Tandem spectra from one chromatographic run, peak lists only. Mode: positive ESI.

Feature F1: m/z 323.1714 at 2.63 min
117.0321 5
129.1119 4
145.0294 47
146.0333 7
147.1257 4
149.0615 5
177.0547 100
178.0567 13
305.1651 5
323.1719 7

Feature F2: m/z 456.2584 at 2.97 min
70.0662 44
126.0560 23
155.0806 19
162.1132 39
176.1130 44
195.1112 35
213.1235 100
243.0862 35
252.1317 24
253.1486 25
254.1607 59
301.6732 55
302.1775 23
310.1761 41
349.1882 26
350.2017 42
359.1347 37
439.1012 21

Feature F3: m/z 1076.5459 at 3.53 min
226.1185 6
339.1653 5
396.1861 7
412.2187 5
430.2292 39
431.2331 10
493.2374 7
558.2900 10
564.2779 11
621.2982 13
789.3902 6
846.4085 8
1012.0169 19
1012.5172 19
1013.0161 12
1013.5164 11
1014.0204 7
1076.5458 100

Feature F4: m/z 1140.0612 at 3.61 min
163.1088 14
226.1180 15
242.1187 11
268.1288 11
291.1643 23
486.2331 14
583.2842 9
631.3431 38
632.3433 10
896.9446 27
897.4490 16
897.9482 13
898.4445 10
925.4532 19
925.9556 11
1102.5396 11
1138.5254 10
1140.0654 100

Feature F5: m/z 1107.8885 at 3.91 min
171.0775 22
242.1125 18
404.2148 67
405.2154 18
430.2290 45
431.2332 21
656.3168 27
665.3446 23
685.3248 21
783.3794 18
806.9229 18
977.0159 21
977.5162 20
1005.5162 18
1103.5249 28
1104.5248 95
1105.5339 40
1107.8856 100

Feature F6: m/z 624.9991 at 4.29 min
477.9892 4
540.0057 11
558.0155 4
622.0279 100
623.0312 17

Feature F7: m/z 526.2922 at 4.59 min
84.0799 11
85.0257 13
86.0954 13
110.0740 23
114.0928 13
115.0394 14
120.0801 13
129.1017 28
145.0485 42
161.1334 21
173.1296 13
255.2088 21
273.2194 17
416.3513 100
417.3557 56
457.2092 42
519.7643 19
520.2617 13

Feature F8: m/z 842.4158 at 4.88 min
120.0805 100
121.0834 16
129.0652 10
129.1033 40
177.1007 16
186.0859 13
187.0714 28
204.0976 14
205.0975 52
231.1136 8
244.0945 11
257.1242 12
276.1320 12
315.1270 19
390.1491 9
391.1628 17
462.2029 10
842.4053 17

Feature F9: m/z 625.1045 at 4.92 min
477.9882 4
540.0063 13
558.0148 4
622.0286 100
623.0312 19

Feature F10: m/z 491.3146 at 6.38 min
104.1072 3
184.0733 6
185.0784 3
399.2697 3
413.2838 4
473.2704 3
473.3059 10
474.3111 3
491.3166 100

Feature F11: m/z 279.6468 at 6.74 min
86.0957 20
104.1063 26
112.9894 16
118.9199 9
125.0001 90
136.9300 22
139.0290 22
147.0452 12
154.9419 22
162.9488 19
166.0598 14
180.9559 11
181.0208 20
184.0732 100
190.9609 16
198.9655 20
216.9781 13
240.1003 28

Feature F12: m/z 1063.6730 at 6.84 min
104.1073 18
184.0732 31
483.2486 4
502.3294 4
520.3397 100
521.3428 27
522.3450 5
526.3290 3
542.3219 11
543.3253 3
544.3396 94
545.3426 28
546.3461 6
1063.6730 25

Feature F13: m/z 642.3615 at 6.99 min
122.0592 8
140.0696 7
152.0712 12
170.0802 9
188.0923 38
189.0952 6
206.1010 9
220.0363 9
294.0745 10
339.2893 100
340.2920 29
341.2932 4
540.3101 12
541.3088 5
558.3179 32
559.3241 13
588.3311 6
606.3438 5

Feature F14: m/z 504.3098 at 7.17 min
104.1076 15
146.9813 7
445.2692 100
446.2728 28
447.2730 4

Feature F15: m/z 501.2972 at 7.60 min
120.9659 4
195.0038 8
308.9438 7
341.3060 40
342.3129 8
443.2539 15
461.2639 100
462.2672 15
477.2295 12
478.2317 4
495.2397 6

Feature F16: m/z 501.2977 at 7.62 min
120.9655 5
133.0861 4
145.9986 6
195.0018 13
247.2051 3
291.2308 5
308.9428 5
341.3045 38
342.3101 8
381.2933 6
443.2548 15
461.2640 100
462.2678 14
463.2734 3
477.2298 7

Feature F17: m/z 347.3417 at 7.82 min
124.1036 3
137.1081 11
345.3290 5
347.3428 100

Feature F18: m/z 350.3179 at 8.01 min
126.0666 9
139.0734 9
348.2936 4
350.3181 100

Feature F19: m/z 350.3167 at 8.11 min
124.0512 2
126.0662 8
139.0751 11
140.0763 3
280.3012 5
322.3194 3
323.3330 1
348.3245 1
350.3166 100

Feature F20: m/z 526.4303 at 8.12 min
89.0609 56
90.0634 6
131.0722 7
133.0855 100
177.1128 33
178.1107 5
184.0745 35
221.1410 6
239.1477 7
283.1736 9
327.2014 63
328.2138 7
524.3734 18

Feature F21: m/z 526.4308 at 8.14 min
89.0606 45
133.0867 100
177.1115 39
184.0738 57
283.1725 8
327.2007 47
341.3025 8
524.3831 12

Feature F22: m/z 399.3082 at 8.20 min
175.0148 29
231.0776 11
399.3085 100

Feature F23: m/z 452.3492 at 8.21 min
114.0646 11
152.0824 7
363.2986 3
388.3312 19
389.3360 12
390.3487 27
391.2972 3
391.3519 13
406.3467 8
407.3478 4
432.3196 12
433.3252 5
434.3377 100
435.3404 45
436.3434 7
450.3190 7
452.3474 34

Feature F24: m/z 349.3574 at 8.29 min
124.0986 4
347.3461 17
349.3575 100

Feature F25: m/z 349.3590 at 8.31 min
124.0982 6
347.3417 22
349.3572 100

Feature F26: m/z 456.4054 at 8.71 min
85.0296 65
86.0334 4
97.1038 3
144.1001 16
295.3024 4
389.3432 3
391.3540 4
397.3324 16
398.3346 7
435.3427 8
453.3520 3
456.4046 100

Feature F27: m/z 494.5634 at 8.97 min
104.1057 3
168.0797 4
494.5664 100

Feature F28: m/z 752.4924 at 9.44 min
89.0594 6
133.0853 9
148.9978 9
166.0940 8
175.0973 5
177.1101 5
184.0736 86
623.4984 7
624.5104 5
749.5117 16
750.5024 6
752.4905 100

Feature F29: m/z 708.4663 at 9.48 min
133.0876 5
144.0784 7
184.0757 4
333.2048 4
377.2196 4
708.4670 100

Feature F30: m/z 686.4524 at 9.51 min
133.0868 6
144.0779 5
177.1119 6
184.0750 5
353.2882 7
686.4509 100

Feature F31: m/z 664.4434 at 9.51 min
117.0904 3
133.0836 6
144.0765 6
184.0743 5
197.0803 4
377.2141 3
664.4391 100

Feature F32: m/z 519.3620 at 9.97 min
120.0815 20
166.0863 18
174.0909 14
184.0735 43
268.2966 17
326.2911 100
327.2929 23
416.3547 17
517.3767 18
519.3616 29

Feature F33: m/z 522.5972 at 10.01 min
184.0721 11
270.3164 5
522.5978 100

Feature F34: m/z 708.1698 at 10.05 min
184.0708 8
223.0614 8
287.0095 8
302.0634 8
355.0651 14
357.0699 10
358.0647 10
360.0349 6
361.0285 12
432.1021 6
708.1664 100

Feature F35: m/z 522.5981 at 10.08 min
104.1077 3
184.0733 9
270.3190 3
520.5889 4
522.5984 100

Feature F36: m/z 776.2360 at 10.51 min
184.0737 45
223.0633 42
225.0412 14
281.0510 15
285.0113 24
297.0815 11
299.0624 56
300.0611 10
341.0189 11
355.0695 100
356.0713 33
357.0688 20
359.0293 41
360.0283 14
371.1010 30
372.1014 12
429.0893 23
430.0872 10

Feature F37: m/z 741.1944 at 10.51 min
149.0448 18
167.0540 15
184.0738 100
225.0424 24
239.0943 19
281.0503 18
299.0615 61
300.0611 16
311.2560 6
341.0145 10
344.9816 16
355.0731 8
359.0271 29
360.0298 12
415.0368 11
599.4976 6
601.5174 7
605.5432 27

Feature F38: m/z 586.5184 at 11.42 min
583.4943 5
586.5171 100

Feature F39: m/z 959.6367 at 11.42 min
117.0916 4
157.1237 5
200.1191 4
417.2487 5
475.2881 4
533.3286 3
591.3637 4
649.4240 3
707.4476 5
765.4873 5
766.5175 4
823.5546 4
957.6708 4
959.6379 100

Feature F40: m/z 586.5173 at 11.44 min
585.4399 4
586.5162 100

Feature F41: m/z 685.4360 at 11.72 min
685.4365 100

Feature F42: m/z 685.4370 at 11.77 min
685.2958 1
685.4368 100

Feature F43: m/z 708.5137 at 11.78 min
439.2035 16
440.2048 5
495.2655 68
496.2667 22
551.3293 97
552.3336 39
553.3347 7
607.3929 100
608.3956 43
609.3973 8
663.4562 66
664.4562 40
665.4580 7

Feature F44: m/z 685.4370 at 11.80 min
553.3346 1
685.4372 100

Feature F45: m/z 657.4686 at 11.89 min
90.9771 11
589.4792 100
590.4799 41
591.4700 5

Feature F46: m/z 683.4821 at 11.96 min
551.3267 3
552.3410 3
608.4053 4
615.4971 100
616.5021 55
617.5054 6
663.4589 4

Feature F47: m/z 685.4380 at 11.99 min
90.9772 6
615.4308 5
615.4946 84
616.4985 38
617.5037 12
685.4325 100

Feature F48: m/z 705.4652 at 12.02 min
423.2646 6
452.2932 11
481.3128 6
533.3336 7
551.3349 8
591.3679 9
641.5104 66
642.5214 18
690.1759 6
690.4621 8
702.4959 10
703.4904 8
705.4655 100

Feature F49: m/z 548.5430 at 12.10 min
252.2705 12
264.2675 100
265.2722 21
282.2768 14
283.2838 4
545.3756 6

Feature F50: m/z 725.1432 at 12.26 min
148.9993 19
452.7901 6
475.2873 14
481.3048 7
533.3381 11
539.3486 7
575.4945 8
597.4869 12
650.4225 7
685.4363 63
686.4438 27
705.4762 6
709.4764 7
709.8039 9
723.5012 12
723.6290 6
725.1475 100

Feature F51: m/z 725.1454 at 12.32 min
148.9967 8
417.2451 4
533.3320 7
597.4897 14
598.4890 5
685.4374 43
686.4487 13
709.4590 6
723.4973 15
725.1481 100

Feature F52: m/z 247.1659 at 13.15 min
107.0621 4
124.0870 100
125.0895 5
148.0888 25
165.1122 12
188.1171 4
245.1516 4

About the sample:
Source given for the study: food metagenome
Acquired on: maXis
Run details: method: C18 reverse phase UHPLC, ESI positive, Bruker maXis impact HD
Data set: GFOP - Food - Beverage - Data set 1
